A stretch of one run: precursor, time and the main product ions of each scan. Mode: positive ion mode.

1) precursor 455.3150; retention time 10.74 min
175.015:100 176.019:6 189.089:4 193.026:8 315.173:6 413.372:6 455.312:99

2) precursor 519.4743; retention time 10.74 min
196.999:3 337.157:3 383.255:6 421.333:4 455.308:3 477.312:34 478.315:14 517.455:5 519.475:100

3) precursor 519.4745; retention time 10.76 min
196.996:2 239.092:2 243.097:3 337.160:2 441.304:2 477.309:23 478.314:4 479.325:2 517.455:3 519.475:100

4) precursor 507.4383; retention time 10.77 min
505.338:5 505.425:4 507.437:100

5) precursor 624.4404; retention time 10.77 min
621.435:100 622.438:65

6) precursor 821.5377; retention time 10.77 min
421.329:100 422.332:27 423.335:9 821.537:38

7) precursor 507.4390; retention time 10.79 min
507.378:5 507.439:100

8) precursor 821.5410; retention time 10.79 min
365.131:6 421.330:100 422.332:42 423.337:8 549.492:8 550.478:5 819.517:6 821.540:78

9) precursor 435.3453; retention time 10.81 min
149.023:21 167.034:6 435.343:100

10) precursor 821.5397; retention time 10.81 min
365.138:3 421.329:25 422.333:12 423.332:4 496.308:3 549.490:6 695.404:5 696.407:3 821.537:100

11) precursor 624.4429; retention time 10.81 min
495.293:5 621.437:100 622.440:65

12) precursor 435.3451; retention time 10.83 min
149.024:22 435.344:100

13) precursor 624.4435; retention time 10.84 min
621.437:100 622.439:72

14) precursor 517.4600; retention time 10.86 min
175.014:2 196.999:2 442.312:3 477.311:21 478.314:5 515.358:2 515.440:2 517.460:100

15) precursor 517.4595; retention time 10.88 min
175.015:4 337.145:5 477.309:39 478.314:10 515.445:6 517.458:100

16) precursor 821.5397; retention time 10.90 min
111.042:1 421.329:2 495.289:2 547.479:1 549.334:1 695.400:2 696.398:1 818.585:1 819.517:1 821.539:100

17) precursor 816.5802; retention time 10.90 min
129.054:74 183.099:50 201.116:45 327.252:100 421.325:84 495.722:50 527.363:54 529.262:44 695.388:50 816.589:72

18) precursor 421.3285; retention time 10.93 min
214.128:2 283.257:2 419.218:2 421.329:100

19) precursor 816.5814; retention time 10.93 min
127.146:30 129.053:100 183.101:96 201.111:79 255.197:38 327.253:57 421.322:34 530.278:37 695.398:29 816.579:92

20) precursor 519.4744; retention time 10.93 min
337.156:18 477.310:100 478.309:28 517.457:49 519.478:64

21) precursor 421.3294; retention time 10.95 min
183.172:6 283.259:4 395.226:4 421.328:100

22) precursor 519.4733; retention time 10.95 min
251.125:15 477.310:50 478.322:30 517.458:79 519.473:100

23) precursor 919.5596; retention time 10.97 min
477.263:8 518.232:7 531.239:22 559.236:10 563.266:9 591.262:67 592.264:24 677.297:25 678.299:13 919.560:100

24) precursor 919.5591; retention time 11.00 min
477.263:10 531.239:17 559.237:15 563.265:10 591.260:59 592.262:33 659.289:14 677.297:22 678.299:12 919.557:100

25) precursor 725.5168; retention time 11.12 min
254.102:7 325.235:6 459.446:7 545.249:6 605.273:9 685.426:9 707.513:6 722.565:9 723.576:8 725.517:100

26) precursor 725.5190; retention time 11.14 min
545.259:18 605.279:25 606.282:9 607.277:12 685.433:19 686.441:17 722.508:7 722.573:9 723.581:8 725.519:100

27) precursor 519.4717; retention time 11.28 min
270.312:66 477.308:73 478.309:61 517.364:47 517.452:75 519.471:100

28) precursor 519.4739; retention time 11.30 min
477.306:45 478.309:25 516.455:26 517.467:54 517.545:23 519.469:100

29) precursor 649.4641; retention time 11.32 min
111.042:2 341.265:3 377.275:3 509.307:3 510.315:2 523.317:3 524.323:2 646.574:2 647.468:3 649.464:100

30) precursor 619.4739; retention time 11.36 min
201.112:78 255.196:59 495.290:100 616.493:91 617.506:44 619.466:76

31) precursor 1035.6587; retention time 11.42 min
215.124:4 1035.657:100

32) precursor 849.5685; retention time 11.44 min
190.104:2 509.313:1 569.267:2 723.418:2 847.542:3 849.568:100

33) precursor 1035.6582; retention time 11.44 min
1035.409:4 1035.488:6 1035.656:100

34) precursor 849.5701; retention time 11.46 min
190.108:2 342.266:1 509.306:3 577.372:2 723.429:2 847.547:3 849.570:100

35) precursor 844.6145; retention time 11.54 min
129.057:20 215.128:34 341.268:100 509.314:27 555.391:15 565.249:15 577.378:30 723.442:30 844.609:33

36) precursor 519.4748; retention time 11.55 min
270.314:38 477.309:71 478.309:38 517.465:41 519.471:100

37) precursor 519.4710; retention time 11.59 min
270.314:25 519.471:100

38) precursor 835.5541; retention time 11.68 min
834.526:5 835.448:4 835.553:100

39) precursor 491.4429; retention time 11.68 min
242.290:29 270.310:36 427.433:21 476.480:21 488.414:25 491.440:100

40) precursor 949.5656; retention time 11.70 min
503.241:19 504.248:36 505.256:13 534.264:75 535.262:24 561.249:14 593.275:48 594.279:23 622.284:12 949.566:100

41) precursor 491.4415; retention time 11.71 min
489.814:42 491.441:100

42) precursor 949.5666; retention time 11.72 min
476.257:10 503.242:11 504.251:24 505.249:10 534.259:47 535.262:21 593.275:35 594.279:15 639.282:10 949.565:100

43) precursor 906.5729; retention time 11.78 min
531.238:18 559.233:26 591.259:63 592.264:30 825.525:14 884.542:19 885.543:22 902.551:68 903.561:100 904.563:53

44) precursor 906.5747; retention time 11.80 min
531.240:18 559.235:20 591.259:61 592.265:29 852.519:16 884.544:14 885.548:17 902.551:79 903.560:100 904.563:52

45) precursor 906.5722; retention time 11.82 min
531.239:20 559.234:14 591.261:48 592.263:33 852.517:13 884.543:12 885.546:15 902.552:42 903.561:100 904.569:47

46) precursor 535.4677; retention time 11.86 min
243.117:4 489.810:5 503.102:6 532.471:4 535.467:100

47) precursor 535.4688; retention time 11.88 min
254.278:7 281.049:5 284.297:5 299.056:17 300.059:8 336.801:5 487.255:5 505.098:4 533.451:5 535.469:100

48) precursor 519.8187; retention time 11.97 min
121.064:93 477.314:100 478.313:99 517.457:88

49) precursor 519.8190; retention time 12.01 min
121.064:100 138.094:50 477.302:58 517.305:44 517.460:38

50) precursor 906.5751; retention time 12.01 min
591.263:10 592.267:8 607.256:8 625.266:8 627.269:8 825.524:9 885.548:8 902.551:57 903.558:100 904.564:48

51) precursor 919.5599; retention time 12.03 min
503.245:42 504.247:19 535.255:17 563.275:17 591.259:70 592.263:33 659.284:16 677.295:46 678.301:24 919.561:100

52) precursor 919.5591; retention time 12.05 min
476.246:25 477.257:14 503.245:31 504.247:16 562.284:15 591.258:55 592.262:25 677.297:37 678.300:15 919.560:100

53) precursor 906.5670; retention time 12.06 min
531.233:8 591.262:12 592.264:8 852.507:9 884.539:18 885.548:13 901.542:14 902.551:100 903.555:87 904.561:50

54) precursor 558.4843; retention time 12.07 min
556.479:4 558.485:100

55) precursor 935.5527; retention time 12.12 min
503.243:36 504.249:26 534.258:30 535.261:20 551.229:18 552.231:15 579.260:47 580.264:19 933.570:31 935.552:100

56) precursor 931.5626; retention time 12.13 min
503.242:100 504.249:72 534.261:88 535.266:43 551.259:67 565.247:35 579.258:83 580.260:55 667.277:33 931.561:54

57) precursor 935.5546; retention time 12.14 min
503.245:34 504.250:25 505.253:12 534.261:42 535.266:17 551.258:11 552.238:11 579.261:33 580.263:20 935.555:100

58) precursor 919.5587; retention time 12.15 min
476.258:14 504.249:17 518.229:26 531.238:15 591.260:87 592.264:28 609.271:23 677.299:27 917.543:59 919.559:100

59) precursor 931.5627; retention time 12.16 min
476.260:22 503.245:61 504.249:37 534.261:85 535.267:27 551.232:42 551.264:38 579.260:100 580.267:23 638.272:27

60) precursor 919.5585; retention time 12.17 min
503.244:22 531.240:27 559.233:15 591.262:100 592.262:38 609.273:50 677.297:30 678.300:16 917.546:53 919.559:85

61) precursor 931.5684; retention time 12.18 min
465.230:40 476.256:27 503.245:63 504.251:38 534.265:75 551.234:19 551.264:29 579.262:100 580.261:28 638.277:20

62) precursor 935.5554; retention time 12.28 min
503.245:38 504.250:34 534.261:44 535.262:18 579.262:64 580.267:27 605.274:49 606.275:23 933.575:86 935.559:100

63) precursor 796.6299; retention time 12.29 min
163.114:7 277.220:16 309.234:5 309.279:100 310.282:20 311.286:6 796.630:37

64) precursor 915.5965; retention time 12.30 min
503.245:31 518.230:29 531.239:31 559.236:28 591.260:100 592.265:52 609.271:68 676.311:28 677.297:35 915.594:27

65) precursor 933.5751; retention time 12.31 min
503.244:39 504.251:34 534.263:38 545.256:32 579.261:40 605.279:80 606.284:34 659.291:33 691.311:23 933.576:100

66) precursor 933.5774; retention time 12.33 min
503.246:33 504.250:15 545.260:25 605.281:45 606.279:21 659.287:24 691.317:22 901.545:19 902.552:17 933.579:100

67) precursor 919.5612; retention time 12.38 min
477.265:14 491.246:9 506.267:12 507.273:9 518.233:10 536.244:9 563.266:19 578.289:18 591.262:12 919.561:100

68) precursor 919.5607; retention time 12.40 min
477.264:14 491.244:14 506.266:16 518.231:10 535.266:12 563.266:19 578.288:23 579.293:10 591.260:9 919.561:100

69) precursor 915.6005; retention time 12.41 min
477.266:63 491.243:56 506.267:52 518.230:43 535.266:49 563.265:100 578.287:94 591.260:45 604.267:56 651.282:38

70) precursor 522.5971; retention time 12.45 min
270.314:9 522.596:100

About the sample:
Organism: Cyanobacteria
Acquired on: maXis
Study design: A library of fractions from cyanobacterial collections was profiled by LC-MS/MS for natural product discovery on plates 32, 33 and 34. Runs are fractions of different collections plus solvent blanks; no experimental groups are compared.
Title: Cyanobacteria Plate 32 33 34
Accession: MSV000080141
